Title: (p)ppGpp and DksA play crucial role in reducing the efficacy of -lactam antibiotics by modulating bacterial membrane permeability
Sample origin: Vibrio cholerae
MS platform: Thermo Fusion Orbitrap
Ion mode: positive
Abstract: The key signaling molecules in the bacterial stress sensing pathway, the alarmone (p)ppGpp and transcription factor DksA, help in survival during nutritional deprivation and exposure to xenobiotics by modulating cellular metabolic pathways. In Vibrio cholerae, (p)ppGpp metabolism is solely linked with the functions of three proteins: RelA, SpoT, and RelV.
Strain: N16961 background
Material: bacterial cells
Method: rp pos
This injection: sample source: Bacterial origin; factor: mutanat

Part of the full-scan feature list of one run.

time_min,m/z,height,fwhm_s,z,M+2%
6.13,520.1391,7.3e3,55,-,-
6.13,265.2527,5.9e3,99,-,-
6.16,388.8358,2.8e4,20,3,-
6.16,289.2738,1.3e4,263,-,-
6.16,488.2718,5.4e3,16,-,-
6.16,165.1387,4.7e3,43,-,-
6.16,173.9849,4.6e3,20,-,-
6.19,162.9914,4.2e4,21,-,-
6.19,448.5764,1.4e4,32,-,-
6.19,79.0544,7.3e3,98,-,-
6.19,375.0951,6.5e3,41,-,-
6.19,70.9806,4.7e3,9,-,-
6.19,145.0860,4.7e3,20,-,-
6.22,426.5667,3.2e4,7,3,-
6.22,639.3460,1.9e4,7,2,-
6.22,459.2764,1.4e4,14,2,-
6.22,109.0761,1.0e4,319,-,-
6.22,117.1023,4.8e3,11,-,-
6.22,271.0328,4.2e3,18,-,-
6.25,223.2057,1.6e4,474,-,-
6.25,201.1485,1.0e4,261,-,-
6.25,215.0890,8.7e3,11,-,-
6.25,241.1799,5.9e3,133,-,-
6.25,178.9638,5.7e3,51,-,-
6.25,143.9969,5.0e3,30,-,-
6.25,241.9540,4.8e3,21,-,-
6.25,153.0071,4.0e3,18,-,-
6.25,119.0704,3.9e3,12,-,-
6.28,373.0378,2.3e4,9,-,-
6.28,346.2337,1.9e4,7,-,-
6.28,435.2459,1.7e4,11,-,-
6.28,368.0824,1.4e4,7,-,-
6.28,177.1638,1.2e4,523,-,-
6.28,441.5617,1.2e4,7,-,-
6.28,278.1839,7.5e3,9,-,-
6.28,334.1763,5.5e3,14,-,-
6.28,237.1853,5.4e3,23,-,-
6.28,137.0296,5.2e3,37,-,-
6.28,100.0394,3.7e3,21,-,-
6.31,134.0380,4.0e3,11,-,-
